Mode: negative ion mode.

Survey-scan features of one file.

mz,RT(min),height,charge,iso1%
101.931,16.79,3.6e1,-,-
135.895,16.80,1.7e1,-,-
572.438,16.81,3.6e1,-,-
406.269,16.81,2.5e1,-,-
713.188,16.81,2.3e1,1,70
653.498,16.81,1.9e1,-,-
197.861,16.81,1.0e1,-,-
263.164,16.82,2.2e1,-,-
637.143,16.82,1.3e1,-,-
234.816,16.83,3.5e1,-,-
645.548,16.83,1.4e1,-,-
479.336,16.83,1.2e1,-,-
220.830,16.83,1.1e1,-,-
325.186,16.84,2.2e1,-,-
645.527,16.84,2.0e1,-,-
216.856,16.84,1.7e1,-,-
277.134,16.84,5.1e0,-,-
283.261,16.84,1.3e1,-,-
888.690,16.84,5.1e0,-,-
697.511,16.85,3.8e1,-,-
639.475,16.85,2.2e1,-,-
383.184,16.85,1.8e1,-,-
789.600,16.85,5.1e0,-,-
118.902,16.86,1.4e1,-,-
901.660,16.87,2.4e1,-,-
713.489,16.87,2.2e1,-,-
496.319,16.88,7.1e0,-,-
234.822,16.89,3.3e1,-,-
577.456,16.89,9.5e0,-,-
718.577,16.90,1.0e1,-,-
339.205,16.90,9.0e0,-,-
529.291,16.90,9.1e0,-,-
557.354,16.90,6.8e0,-,-
728.506,16.90,5.1e0,-,-
465.339,16.91,3.6e1,-,-
125.929,16.92,1.8e1,-,-
1001.271,16.92,1.5e1,-,-
764.591,16.92,1.3e1,-,-
509.326,16.92,8.1e0,-,-
715.177,16.92,5.1e0,-,-
218.823,16.93,3.1e1,-,-
805.606,16.93,2.2e1,-,-
182.989,16.93,1.8e1,-,-
711.478,16.93,1.0e1,-,-
264.169,16.93,8.3e0,-,-
713.481,16.94,1.9e1,-,-
915.678,16.94,1.3e1,-,-
612.417,16.94,5.8e0,-,-
118.900,16.95,1.8e1,-,-
236.823,16.95,1.7e1,-,-
916.650,16.95,9.1e0,-,-
139.947,16.95,5.1e0,-,-
763.570,16.95,2.7e1,-,-
168.989,16.95,6.9e0,-,-
263.162,16.96,2.3e1,-,-
406.264,16.96,2.2e1,-,-
349.231,16.96,9.1e0,-,-
795.513,16.97,2.7e1,-,-
486.285,16.97,1.5e1,-,-
118.922,16.97,1.3e1,-,-
845.417,16.98,3.0e1,-,-
513.304,16.98,2.7e1,-,-
765.417,16.98,2.5e1,-,-
568.430,16.98,1.2e1,-,-
145.920,16.98,1.1e1,-,-
790.211,16.98,8.1e0,-,-
809.480,16.99,3.1e1,-,-
737.367,16.99,2.6e1,-,-
613.324,17.00,3.5e1,-,-
725.406,17.00,1.7e1,-,-
675.346,17.00,1.5e1,-,-
293.175,17.00,1.4e1,-,-
569.424,17.00,9.1e0,-,-
197.806,17.01,1.0e1,-,-
692.533,17.01,2.8e1,-,-
806.630,17.01,2.2e1,-,-
901.658,17.01,2.1e1,-,-
263.168,17.02,2.4e1,-,-
125.904,17.02,1.4e1,-,-
670.514,17.02,1.0e1,-,-
195.811,17.02,1.0e1,-,-
713.174,17.03,3.1e1,-,-
573.418,17.03,2.7e1,-,-
114.937,17.03,1.7e1,-,-
174.972,17.03,4.1e0,-,-
132.868,17.04,2.8e1,-,-
123.905,17.04,1.7e1,-,-
859.579,17.04,1.6e1,-,-
137.894,17.04,1.1e1,-,-
120.900,17.05,9.1e0,-,-
201.856,17.06,3.6e1,-,-
684.508,17.06,2.4e1,-,-
150.892,17.06,9.1e0,-,-
184.863,17.07,2.7e1,-,-
219.827,17.07,1.8e1,-,-
235.819,17.07,1.3e1,-,-
869.469,17.07,1.2e1,-,-
735.138,17.07,7.4e0,-,-
713.185,17.09,2.8e1,-,-
263.164,17.09,2.6e1,1,28
935.577,17.09,2.0e1,-,-
764.566,17.09,1.8e1,-,-
790.223,17.09,8.1e0,-,-
692.543,17.10,2.4e1,-,-
723.548,17.10,1.5e1,-,-
715.178,17.10,9.1e0,-,-
695.527,17.11,2.0e1,-,-
645.533,17.11,1.8e1,-,-
218.827,17.12,3.5e1,-,-
235.823,17.12,1.6e1,-,-
485.284,17.12,3.1e1,-,-
102.935,17.12,1.3e1,-,-
831.598,17.12,1.1e1,-,-
509.328,17.12,1.0e1,-,-
569.442,17.12,7.1e0,-,-
125.929,17.13,1.8e1,-,-
406.272,17.14,3.7e1,-,-
182.990,17.14,1.5e1,-,-
787.547,17.14,1.3e1,-,-
918.675,17.14,6.1e0,-,-
135.897,17.15,3.8e1,-,-
709.544,17.15,3.2e1,-,-
132.911,17.15,1.6e1,-,-
185.863,17.15,5.4e0,-,-
201.854,17.16,3.7e1,-,-
805.608,17.16,2.8e1,-,-
695.539,17.16,2.1e1,-,-
195.819,17.16,8.1e0,-,-
218.821,17.17,3.2e1,-,-
649.238,17.17,1.8e1,-,-
573.446,17.17,1.4e1,-,-
835.451,17.17,6.1e0,-,-
571.384,17.17,3.3e1,-,-
763.561,17.17,2.9e1,-,-
222.842,17.17,1.5e1,-,-
821.475,17.17,5.3e0,-,-
714.197,17.18,2.0e1,-,-
719.558,17.19,1.9e1,1,53
650.249,17.19,9.1e0,-,-
585.390,17.21,1.8e1,-,-
150.889,17.22,1.6e1,-,-
698.520,17.23,1.5e1,-,-
184.865,17.23,1.9e1,-,-
807.616,17.23,1.1e1,-,-
947.227,17.23,9.1e0,-,-
775.544,17.23,8.4e0,-,-
118.900,17.24,2.6e1,-,-
220.820,17.24,1.4e1,-,-
421.315,17.25,1.4e1,-,-
963.598,17.25,6.0e0,-,-
713.174,17.26,2.4e1,-,-
926.213,17.26,1.5e1,-,-
1001.266,17.26,1.1e1,-,-
700.509,17.27,2.1e1,-,-
339.202,17.27,1.4e1,-,-
197.861,17.27,1.1e1,-,-
673.555,17.27,5.1e0,-,-
668.534,17.28,4.2e0,-,-
527.443,17.28,2.6e1,-,-
639.473,17.28,1.0e1,-,-
438.347,17.28,1.0e1,-,-
338.756,17.28,9.1e0,-,-
102.935,17.29,1.2e1,-,-
293.174,17.29,1.1e1,-,-
847.627,17.29,9.1e0,-,-
168.987,17.29,7.1e0,-,-
132.990,17.29,6.1e0,-,-
692.541,17.30,2.5e1,-,-
667.509,17.30,1.5e1,-,-
137.895,17.31,1.3e1,-,-
918.693,17.31,8.1e0,-,-
198.863,17.32,1.3e1,-,-
718.587,17.32,1.1e1,-,-
302.807,17.32,9.4e0,-,-
312.826,17.32,7.1e0,-,-
805.625,17.33,2.7e1,-,-
118.900,17.33,2.5e1,-,-
572.422,17.33,2.1e1,-,-
637.150,17.33,9.1e0,-,-
618.959,17.33,6.3e0,-,-
132.919,17.34,1.2e1,-,-
485.279,17.36,3.6e1,1,39
764.580,17.36,2.6e1,-,-
685.511,17.36,1.1e1,-,-
183.861,17.36,7.7e0,-,-
683.503,17.37,3.6e1,-,-
645.526,17.37,1.7e1,-,-
919.678,17.37,1.1e1,-,-
236.818,17.38,2.3e1,-,-
235.818,17.38,1.3e1,-,-
118.930,17.38,1.0e1,-,-
312.833,17.38,8.3e0,-,-
887.655,17.38,7.1e0,-,-
765.588,17.39,2.4e1,-,-
700.508,17.39,2.4e1,-,-
682.532,17.39,2.2e1,-,-
572.432,17.39,2.1e1,-,-
766.608,17.39,9.1e0,-,-
423.316,17.39,6.1e0,-,-
482.337,17.39,2.8e1,-,-
585.369,17.39,1.0e1,-,-
925.217,17.40,2.9e1,1,86
218.824,17.41,3.4e1,-,-
668.534,17.41,2.0e1,-,-
721.484,17.41,1.5e1,-,-
197.856,17.41,1.1e1,-,-
162.839,17.41,7.9e0,-,-
806.619,17.42,2.5e1,-,-
783.484,17.42,1.0e1,-,-
1002.270,17.42,8.1e0,-,-
723.583,17.43,9.1e0,-,-
139.950,17.43,8.7e0,-,-
899.626,17.43,8.1e0,-,-
265.148,17.43,8.1e0,-,-
926.233,17.44,2.0e1,-,-
132.899,17.44,1.8e1,-,-
696.539,17.44,1.7e1,-,-
823.553,17.45,6.1e0,-,-
805.625,17.45,3.5e1,-,-
915.692,17.45,2.4e1,-,-
888.663,17.45,1.9e1,-,-
184.862,17.45,1.6e1,-,-
601.524,17.45,4.1e0,-,-
316.905,17.46,1.3e1,-,-
774.534,17.46,6.1e0,-,-
118.901,17.47,2.4e1,-,-
711.517,17.47,1.8e1,-,-
789.224,17.47,1.2e1,-,-
741.476,17.47,1.1e1,-,-
395.258,17.48,8.1e0,-,-
302.808,17.48,5.3e0,-,-
201.853,17.49,3.1e1,-,-
485.286,17.49,2.9e1,-,-
713.410,17.49,2.9e1,-,-
925.227,17.49,2.5e1,-,-
885.673,17.50,2.6e1,-,-
645.520,17.50,2.1e1,-,-
685.495,17.50,1.5e1,-,-
727.486,17.50,9.1e0,-,-
790.212,17.50,6.1e0,-,-
118.926,17.52,1.0e1,-,-
468.322,17.53,1.1e1,-,-
139.943,17.53,8.1e0,-,-
406.275,17.54,3.5e1,-,-
699.495,17.54,2.6e1,-,-
700.505,17.54,1.9e1,-,-
120.900,17.54,1.0e1,-,-
697.496,17.55,2.5e1,-,-
887.667,17.55,2.2e1,-,-
668.512,17.55,2.0e1,-,-
806.623,17.55,1.6e1,-,-
137.895,17.55,1.4e1,-,-
125.926,17.55,1.2e1,-,-
918.664,17.55,1.1e1,-,-
326.184,17.55,5.1e0,-,-
667.506,17.56,2.5e1,-,-
916.666,17.56,2.2e1,-,-
926.236,17.56,1.6e1,-,-
735.143,17.56,7.4e0,-,-
718.564,17.56,1.1e1,-,-
943.686,17.56,6.1e0,-,-
263.168,17.57,2.5e1,-,-
717.550,17.57,2.0e1,-,-
437.330,17.57,2.0e1,-,-
102.933,17.57,1.1e1,-,-
176.844,17.57,7.1e0,-,-
835.632,17.57,5.1e0,-,-
572.428,17.58,2.0e1,-,-
125.931,17.59,2.2e1,-,-
681.495,17.59,1.6e1,-,-
754.583,17.59,9.1e0,-,-
731.532,17.59,4.8e0,-,-
699.486,17.60,3.0e1,-,-
216.829,17.60,2.4e1,-,-
205.868,17.61,2.6e1,-,-
685.508,17.61,2.6e1,-,-
198.830,17.61,2.4e1,-,-
182.989,17.61,1.1e1,-,-
337.217,17.61,1.0e1,-,-
686.502,17.61,1.7e1,-,-
325.176,17.61,1.7e1,-,-
141.928,17.61,1.1e1,-,-
238.838,17.61,1.1e1,-,-
760.610,17.61,8.1e0,-,-
769.401,17.61,7.1e0,-,-
127.897,17.62,1.4e1,-,-
585.407,17.62,8.7e0,-,-
927.239,17.62,8.1e0,-,-
136.862,17.63,2.4e1,-,-
265.155,17.63,1.4e1,-,-
390.895,17.63,7.1e0,-,-
212.837,17.64,2.6e1,-,-
917.664,17.64,1.7e1,-,-
765.576,17.64,1.3e1,-,-
102.957,17.64,9.1e0,-,-
407.272,17.65,2.1e1,-,-
222.837,17.65,1.6e1,-,-
926.224,17.66,2.2e1,-,-
182.993,17.67,1.2e1,-,-
145.922,17.67,1.0e1,-,-
466.339,17.67,2.8e1,-,-
339.205,17.67,1.5e1,-,-
1002.263,17.67,1.0e1,-,-
368.977,17.67,9.1e0,-,-
197.854,17.67,8.1e0,-,-
119.943,17.67,7.1e0,-,-
473.253,17.68,2.1e1,-,-
139.948,17.68,1.3e1,-,-
130.934,17.68,8.1e0,-,-
134.862,17.69,3.3e1,-,-
925.227,17.69,2.3e1,-,-
806.618,17.69,2.0e1,-,-
714.184,17.69,1.4e1,-,-
720.476,17.70,3.6e1,1,42
481.324,17.70,3.1e1,-,-
797.409,17.70,1.6e1,-,-
102.931,17.70,1.2e1,-,-
790.221,17.70,9.1e0,-,-
572.435,17.71,2.7e1,-,-
263.158,17.71,2.0e1,-,-
717.574,17.71,1.6e1,-,-
264.164,17.72,8.1e0,-,-
139.941,17.72,1.2e1,-,-
277.140,17.73,1.0e1,-,-
118.896,17.74,1.5e1,-,-
613.419,17.75,3.5e1,-,-
135.895,17.75,2.2e1,-,-
709.560,17.75,1.3e1,-,-
714.175,17.75,1.2e1,-,-
132.928,17.75,1.0e1,-,-
718.953,17.75,8.1e0,-,-
467.389,17.75,6.1e0,-,-
178.840,17.76,9.1e0,-,-
805.613,17.77,3.4e1,-,-
130.934,17.77,5.1e0,-,-
572.427,17.78,2.9e1,-,-
125.927,17.79,2.8e1,-,-
232.775,17.88,2.1e1,-,-
243.805,17.90,3.8e1,-,-
245.806,17.90,3.3e1,-,-
157.864,17.90,2.6e1,-,-
242.799,17.90,2.6e1,-,-
679.590,17.91,3.5e1,-,-
187.860,17.91,2.6e1,-,-
656.699,17.91,2.5e1,-,-
661.594,17.91,2.3e1,-,-
515.675,17.92,3.4e1,-,-
103.920,17.92,3.2e1,-,-
459.750,17.92,3.2e1,-,-
115.921,17.92,2.6e1,-,-
251.835,17.92,1.8e1,-,-
136.870,17.93,3.7e1,-,-
800.558,17.93,3.4e1,-,-
208.834,17.93,3.2e1,-,-
299.817,17.93,3.0e1,-,-
138.872,17.93,2.8e1,-,-
295.826,17.93,1.5e1,-,-
136.874,17.94,3.6e1,-,-
790.550,17.94,2.2e1,-,-
137.903,17.94,1.5e1,-,-
414.749,17.94,3.8e1,-,-
492.705,17.94,2.3e1,-,-
792.534,17.94,2.2e1,-,-
255.827,17.94,1.9e1,-,-
851.483,17.94,1.3e1,-,-
644.629,17.95,3.2e1,-,-
100.928,17.95,3.1e1,-,-
582.706,17.95,3.0e1,-,-
788.543,17.95,2.8e1,-,-
421.796,17.95,2.6e1,-,-
230.869,17.95,2.0e1,-,-
380.785,17.95,1.5e1,-,-
252.828,17.96,3.7e1,-,-
138.907,17.96,2.7e1,-,-
346.791,17.96,1.8e1,-,-
398.764,17.97,1.9e1,-,-
552.643,17.97,1.6e1,-,-
129.879,17.98,2.6e1,-,-
470.771,17.98,1.7e1,-,-
183.015,17.98,1.5e1,-,-
684.650,17.98,1.4e1,-,-
802.563,17.99,2.1e1,-,-
100.933,17.99,2.1e1,-,-
447.724,17.99,1.7e1,-,-
369.749,17.99,1.4e1,-,-
642.633,17.99,3.3e1,-,-
326.771,17.99,2.5e1,-,-
763.576,17.99,1.8e1,-,-
250.843,17.99,1.4e1,-,-
572.700,18.00,2.8e1,-,-
101.941,18.00,2.1e1,-,-
117.934,18.00,2.0e1,-,-
130.888,18.00,1.9e1,-,-
703.641,18.00,1.8e1,-,-
722.599,18.01,1.9e1,-,-
753.577,18.01,1.7e1,-,-
654.651,18.02,3.1e1,-,-
523.696,18.02,2.8e1,-,-
492.707,18.02,1.9e1,-,-
378.781,18.02,1.9e1,-,-
